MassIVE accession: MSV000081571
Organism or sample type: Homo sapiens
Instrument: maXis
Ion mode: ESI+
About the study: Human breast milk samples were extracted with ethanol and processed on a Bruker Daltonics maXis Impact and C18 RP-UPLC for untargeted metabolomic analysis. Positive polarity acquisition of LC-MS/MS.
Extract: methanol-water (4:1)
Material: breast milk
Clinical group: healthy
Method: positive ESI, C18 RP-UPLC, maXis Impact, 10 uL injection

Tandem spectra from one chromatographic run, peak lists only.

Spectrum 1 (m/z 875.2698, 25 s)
353.0917 33
362.0965 999
363.0973 62
533.1549 127
533.6525 56
534.1533 26

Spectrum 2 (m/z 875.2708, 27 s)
353.0895 54
362.0971 999
363.1003 63
533.1536 128
533.6562 58
534.1563 25

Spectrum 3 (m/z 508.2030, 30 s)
103.0563 109
120.0821 999
131.0469 56
132.0519 74
138.0575 55
149.0646 101
163.0551 59
166.0854 801
279.0359 87
331.0970 55
347.0941 82
362.1006 69
365.1046 666
366.1098 59

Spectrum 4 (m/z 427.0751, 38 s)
138.0587 88
153.0051 94
170.9933 81
177.0091 76
189.0096 126
195.0155 82
201.0077 190
203.0367 70
219.0175 221
225.0283 69
237.0354 184
261.0270 606
279.0385 999
321.0499 97

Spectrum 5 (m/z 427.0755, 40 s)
158.9986 103
161.0191 171
170.9965 288
177.0058 196
179.0243 120
185.0112 133
191.0386 188
207.0195 96
208.0289 96
219.0155 127
237.0288 135
261.0293 522
262.0278 95
279.0394 999

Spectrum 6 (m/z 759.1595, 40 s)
261.0300 124
279.0415 174
280.0454 72
321.0480 613
339.0638 98
417.0484 231
419.0392 115
435.0582 264
437.0584 135
483.0996 999
483.1516 109
484.1037 161
603.1456 338
604.1433 111

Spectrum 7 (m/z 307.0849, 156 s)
92.0498 241
120.0433 296
121.0471 166
123.0779 785
124.0862 791
125.0710 175
125.0915 144
136.0391 308
184.0069 426
186.0337 323
204.0443 993
213.1194 182
241.1099 999
307.0836 680

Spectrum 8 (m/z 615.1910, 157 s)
164.9183 28
226.0219 23
301.0706 188
323.0582 27
337.1040 999
338.1098 214
371.0657 29
419.8281 23
426.8889 31
431.5110 29
447.0487 22
447.1247 22
463.0878 25
535.5531 35

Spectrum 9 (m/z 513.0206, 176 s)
256.0149 999
257.0177 118
258.0122 628
259.0155 56
260.0085 84

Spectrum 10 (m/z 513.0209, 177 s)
256.0153 999
257.0182 115
258.0118 655
259.0148 41
260.0090 57

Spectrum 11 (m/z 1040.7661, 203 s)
133.0602 87
157.1073 84
491.2195 72
692.4038 73
693.0610 102
787.4319 78
815.6180 73
821.9518 80
996.4966 94
1004.5961 103
1035.9912 89
1036.5469 100
1036.7598 90
1040.7633 999

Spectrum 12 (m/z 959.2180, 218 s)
183.1482 190
184.1516 30
189.1245 68
190.1300 28
211.1430 160
212.1478 36
286.1760 999
287.1803 131
385.2404 51
401.2380 23
787.6230 22
858.3969 30
863.3952 31
887.9196 23

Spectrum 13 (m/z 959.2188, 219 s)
183.1500 433
184.1573 54
189.1199 74
197.1355 51
211.1427 360
212.1570 65
286.1784 999
287.1768 92
288.1818 112
401.2327 51
788.1235 66
830.1370 58
859.4053 63
931.4191 61

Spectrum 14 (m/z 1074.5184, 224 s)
183.1504 196
184.1495 76
189.1253 56
211.1440 228
217.0799 41
244.0982 50
286.1762 999
287.1821 211
846.4022 45
902.7415 53
940.0889 57
946.1132 66
979.1263 71
979.4678 79

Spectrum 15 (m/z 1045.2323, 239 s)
197.1279 437
243.1095 999
298.1752 348
372.1502 803
426.2357 395
485.2352 599
572.3261 331
598.3226 443
687.3849 340
729.4020 407
782.9055 395
784.9373 364
785.4426 500
862.4771 405

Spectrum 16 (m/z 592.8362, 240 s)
185.0905 264
197.1021 266
197.1260 278
198.1240 266
217.1323 695
226.1198 999
227.1217 193
244.1688 371
268.1283 180
296.1692 235
339.2081 263
444.2335 218
507.2247 227
582.3591 207

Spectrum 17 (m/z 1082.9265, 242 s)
197.1284 588
280.1644 719
298.1759 719
356.1946 736
426.2360 773
485.2295 877
598.3228 612
784.9484 868
785.4437 835
839.4527 658
862.4780 999
863.4801 670
938.5331 575
1082.9152 570

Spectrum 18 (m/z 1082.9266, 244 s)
228.1300 764
230.1148 561
298.1775 597
372.1492 518
379.1748 507
485.2339 843
572.3247 610
666.3558 662
784.9442 623
785.4550 564
839.4528 524
839.9437 545
862.4811 999
1082.9264 778

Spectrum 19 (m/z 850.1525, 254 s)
183.1460 111
226.1207 385
295.1799 182
323.1705 303
324.1674 121
355.2306 202
436.2526 154
438.2354 999
439.2312 160
483.2931 102
511.2914 171
596.3837 100
607.3663 102
624.3671 170

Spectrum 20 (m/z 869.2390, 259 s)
169.1337 442
183.1495 505
197.1276 482
199.1805 751
211.1450 582
227.1746 999
280.1648 837
365.2043 482
448.2299 526
519.2648 442
572.3249 401
729.4025 431
730.4091 396
862.4723 520

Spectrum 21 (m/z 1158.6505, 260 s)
199.1790 531
211.1407 253
227.1759 999
426.2330 330
598.3179 251
729.4061 222
784.9360 309
785.4361 282
824.4839 260
862.4781 411
952.5329 241
1143.6573 449
1144.6547 366
1158.6665 264

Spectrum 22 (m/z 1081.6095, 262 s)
197.1291 509
205.1175 503
280.1658 556
282.1778 459
298.1756 703
390.2272 516
408.2244 587
425.7450 705
426.2431 999
482.2924 745
572.3253 493
572.8292 439
729.4011 545
862.4734 513

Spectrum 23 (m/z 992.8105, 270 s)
169.1341 999
183.1497 625
197.1283 956
205.1169 549
211.1432 435
280.1658 813
298.1744 441
325.1876 493
426.2329 541
448.2306 675
572.3274 592
603.3481 530
729.4059 487
862.4790 532

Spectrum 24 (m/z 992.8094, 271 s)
169.1335 632
183.1490 585
197.1290 980
205.1202 830
252.1091 891
280.1649 945
298.1770 628
325.1872 567
396.2251 659
413.7316 589
426.2375 583
572.3320 779
608.3737 811
862.4744 999

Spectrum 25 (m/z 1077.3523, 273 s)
136.0762 629
169.1331 478
211.1452 659
280.1656 875
298.1747 488
417.2332 728
426.2281 720
438.2458 870
572.3290 999
572.8276 635
615.3575 471
729.3979 554
862.4754 520
946.5436 534

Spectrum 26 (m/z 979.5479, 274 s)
169.0955 297
205.0944 216
226.1179 999
268.1700 235
282.1797 257
340.1863 242
367.2343 404
410.2447 226
566.3250 283
600.2595 217
770.4191 223
771.4185 325
776.4619 225
974.0099 250

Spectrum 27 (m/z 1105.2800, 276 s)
141.1046 440
183.1466 345
205.1175 340
226.1174 934
226.1554 350
272.1746 517
300.1716 861
354.1766 999
369.1915 827
387.2039 489
453.2449 605
468.2570 541
469.2676 346
955.5698 388

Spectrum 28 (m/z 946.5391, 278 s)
169.1335 461
183.1488 987
185.1638 636
197.1275 521
205.1186 473
211.1447 746
213.1602 637
226.1174 856
310.2122 606
325.1898 598
354.1768 991
448.2294 443
453.2442 999
552.3147 585

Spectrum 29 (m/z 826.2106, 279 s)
120.0827 224
136.0758 211
159.0910 203
169.1330 202
183.1486 566
211.1450 195
217.1322 188
226.1207 999
227.1039 266
282.1790 198
340.1765 185
354.1781 263
367.2376 184
410.2416 236

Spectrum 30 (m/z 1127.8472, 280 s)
169.1367 360
183.1513 554
211.1440 489
217.1375 323
226.1184 999
245.1268 325
268.1667 513
282.1816 317
318.1453 279
340.1607 290
367.2355 490
410.2398 609
437.2157 383
453.2466 433
